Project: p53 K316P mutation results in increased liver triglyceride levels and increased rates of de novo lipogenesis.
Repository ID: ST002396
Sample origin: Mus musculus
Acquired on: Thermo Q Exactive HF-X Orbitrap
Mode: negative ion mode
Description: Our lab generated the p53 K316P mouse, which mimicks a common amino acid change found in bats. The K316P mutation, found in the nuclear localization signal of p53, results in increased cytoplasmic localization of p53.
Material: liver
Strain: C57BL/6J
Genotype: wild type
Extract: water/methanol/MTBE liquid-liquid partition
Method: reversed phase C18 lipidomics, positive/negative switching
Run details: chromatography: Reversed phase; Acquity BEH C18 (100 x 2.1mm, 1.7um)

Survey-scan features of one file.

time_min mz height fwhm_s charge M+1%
6.01 416.998 1.1e5 33 - -
6.01 336.991 8.7e4 30 - -
6.01 573.332 8.1e4 8 - -
6.03 775.457 1.6e5 13 - -
6.03 281.249 1.6e5 14 - -
6.03 365.004 1.4e5 16 - -
6.03 469.029 1.2e5 17 - -
6.03 387.026 1.2e5 16 - -
6.03 310.178 1.1e5 15 - -
6.03 281.002 1.0e5 15 - -
6.03 449.023 9.5e4 12 - -
6.03 403.001 8.8e4 10 - -
6.05 1201.838 1.5e5 40 - -
6.05 334.994 1.3e5 19 - -
6.05 447.007 1.2e5 17 - -
6.05 322.994 1.1e5 26 - -
6.05 451.001 1.0e5 11 - -
6.05 449.005 9.9e4 11 - -
6.05 448.985 9.3e4 15 - -
6.07 1216.830 1.3e5 25 - -
6.07 264.991 1.2e5 72 - -
6.07 523.002 1.1e5 25 - -
6.07 515.014 1.0e5 12 - -
6.09 639.533 1.2e5 11 - -
6.09 308.998 1.0e5 38 - -
6.09 268.985 1.0e5 30 - -
6.09 339.007 9.8e4 15 - -
6.09 329.003 9.3e4 14 - -
6.09 346.994 9.2e4 7 - -
6.09 396.991 9.0e4 7 - -
6.09 427.020 8.1e4 32 - -
6.12 863.526 4.3e5 9 1 34
6.12 218.743 2.7e5 35 - -
6.12 455.013 1.6e5 19 - -
6.12 332.998 1.3e5 58 - -
6.12 319.000 1.2e5 18 - -
6.12 432.992 1.1e5 30 - -
6.12 247.000 1.1e5 52 - -
6.12 316.984 1.1e5 24 - -
6.12 355.000 9.1e4 24 - -
6.14 536.373 1.3e6 12 1 33
6.14 408.992 1.3e5 34 - -
6.14 278.987 1.1e5 23 - -
6.14 360.990 1.1e5 28 - -
6.14 428.997 8.1e4 14 - -
6.16 845.073 1.3e5 65 - -
6.16 1265.981 1.3e5 46 - -
6.19 505.011 1.3e5 25 - -
6.19 473.004 1.2e5 33 - -
6.21 1799.116 1.3e5 15 - -
6.23 533.292 1.1e6 14 1 29
6.23 550.283 7.6e5 13 1 37
6.23 953.599 2.8e5 11 1 71
6.23 523.264 2.6e5 14 - -
6.23 601.280 1.6e5 11 - -
6.23 423.008 1.3e5 40 - -
6.23 327.006 1.1e5 27 - -
6.26 468.304 2.1e5 13 - -
6.26 452.037 1.4e5 104 - -
6.26 464.999 1.0e5 11 - -
6.26 302.987 9.5e4 35 - -
6.28 669.460 1.6e5 80 - -
6.28 350.989 1.2e5 59 - -
6.28 322.993 1.0e5 15 - -
6.28 370.994 1.0e5 29 - -
6.30 218.744 2.1e5 20 - -
6.30 248.996 9.7e4 12 - -
6.30 320.997 8.6e4 8 - -
6.33 861.613 1.1e5 21 - -
6.33 452.998 1.0e5 34 - -
6.33 411.007 8.8e4 8 - -
6.35 302.206 2.1e5 33 - -
6.35 455.014 1.2e5 10 - -
6.37 508.341 3.3e5 11 - -
6.37 282.981 1.1e5 13 - -
6.37 459.027 8.7e4 5 - -
6.39 387.026 1.1e5 25 - -
6.39 469.029 1.1e5 12 - -
6.39 415.000 9.8e4 13 - -
6.42 813.474 1.2e5 9 - -
6.42 250.995 7.9e4 19 - -
6.43 683.045 1.2e5 36 - -
6.43 395.013 9.7e4 22 - -
6.43 358.995 9.6e4 21 - -
6.43 471.008 8.9e4 8 - -
6.46 307.000 1.3e5 49 - -
6.46 488.998 1.2e5 12 - -
6.46 437.024 9.2e4 21 - -
6.48 734.505 1.6e5 6 - -
6.48 310.994 9.0e4 28 - -
6.48 392.997 8.8e4 13 - -
6.48 405.016 8.1e4 10 - -
6.48 599.316 7.7e4 13 - -
6.48 324.991 6.9e4 8 - -
6.50 863.616 1.3e5 21 - -
6.50 346.994 1.1e5 16 - -
6.50 257.004 9.7e4 9 - -
6.50 355.000 7.6e4 10 - -
6.52 863.543 3.5e5 20 - -
6.52 218.740 2.3e5 10 - -
6.52 368.998 1.1e5 25 - -
6.52 428.997 1.0e5 6 - -
6.54 845.074 1.5e5 22 - -
6.54 327.006 1.2e5 16 - -
6.57 467.320 3.7e5 11 - -
6.57 492.991 1.5e5 41 - -
6.57 236.996 1.2e5 14 - -
6.57 487.020 1.2e5 8 - -
6.57 467.015 9.8e4 8 - -
6.57 454.036 9.3e4 17 - -
6.59 451.002 9.4e4 22 - -
6.60 762.537 1.2e6 10 1 41
6.60 479.320 9.8e5 11 1 35
6.60 804.508 4.0e5 9 1 50
6.60 821.498 2.3e5 11 - -
6.60 864.542 1.5e5 22 - -
6.60 340.204 1.3e5 25 - -
6.60 350.989 1.0e5 28 - -
6.60 680.037 9.3e4 10 - -
6.60 316.984 9.2e4 21 - -
6.60 451.020 8.7e4 11 - -
6.63 1799.115 1.5e5 17 - -
6.63 280.985 8.0e4 5 - -
6.63 417.017 7.8e4 8 - -
6.63 278.987 7.0e4 10 - -
6.65 308.998 1.3e5 16 - -
6.65 432.991 1.2e5 9 - -
6.65 569.024 1.0e5 27 - -
6.65 398.988 8.9e4 13 - -
6.65 511.001 8.0e4 8 - -
6.67 915.600 2.6e5 11 - -
6.67 863.492 2.1e5 13 - -
6.67 347.013 1.1e5 27 - -
6.67 338.988 8.9e4 20 - -
6.69 862.627 2.8e5 16 - -
6.69 298.993 1.1e5 50 - -
6.72 304.984 1.8e5 29 - -
6.72 416.998 1.0e5 29 - -
6.72 204.989 9.7e4 14 - -
6.74 789.473 1.8e5 11 - -
6.74 292.984 1.1e5 31 - -
6.74 220.984 1.1e5 15 - -
6.74 336.991 1.0e5 20 - -
6.76 297.244 1.3e5 16 - -
6.76 375.007 9.3e4 20 - -
6.76 348.991 8.6e4 15 - -
6.76 487.020 8.2e4 16 - -
6.78 315.007 1.2e5 11 - -
6.78 1051.078 1.2e5 12 - -
6.81 580.340 1.5e6 11 1 38
6.81 508.357 1.8e5 11 - -
6.81 485.005 1.2e5 15 - -
6.83 1216.830 1.3e5 38 - -
6.83 264.991 1.1e5 12 - -
6.83 323.013 1.1e5 15 - -
6.83 232.984 7.0e4 16 - -
6.85 803.534 2.1e5 11 - -
6.85 296.997 1.4e5 37 - -
6.85 350.126 1.3e5 42 - -
6.85 356.998 1.3e5 56 - -
6.85 268.985 1.2e5 20 - -
6.85 466.995 1.2e5 16 - -
6.85 423.008 1.1e5 20 - -
6.85 485.280 1.0e5 14 - -
6.85 305.003 1.0e5 7 - -
6.85 710.427 8.1e4 11 - -
6.85 648.048 7.7e4 11 - -
6.87 862.588 3.3e5 14 - -
6.87 497.096 1.6e5 24 - -
6.87 218.742 1.6e5 12 - -
6.87 396.991 1.0e5 20 - -
6.87 465.017 9.3e4 12 - -
6.87 406.995 8.8e4 12 - -
6.89 492.347 3.6e5 11 - -
6.89 697.491 1.2e5 12 - -
6.89 519.027 9.5e4 12 - -
6.89 487.001 8.8e4 10 - -
6.89 451.001 8.0e4 11 - -
6.92 866.558 2.3e5 16 - -
6.92 385.010 9.9e4 12 - -
6.94 863.530 4.3e5 26 - -
6.94 845.073 1.7e5 12 - -
6.94 405.016 1.3e5 30 - -
6.94 464.998 9.8e4 15 - -
6.94 280.985 9.3e4 15 - -
6.94 439.001 9.3e4 11 - -
6.97 452.999 1.1e5 11 - -
6.97 365.004 9.9e4 16 - -
6.99 346.178 2.7e5 8 - -
6.99 1185.833 1.3e5 55 - -
6.99 331.021 1.2e5 32 - -
6.99 360.991 1.1e5 15 - -
6.99 272.997 1.1e5 8 - -
7.01 493.336 4.5e5 10 1 48
7.01 883.475 2.7e5 8 - -
7.01 842.556 2.0e5 10 - -
7.01 525.018 1.7e5 23 - -
7.01 413.004 9.1e4 6 - -
7.01 248.996 8.7e4 19 - -
7.03 1135.756 2.0e5 100 - -
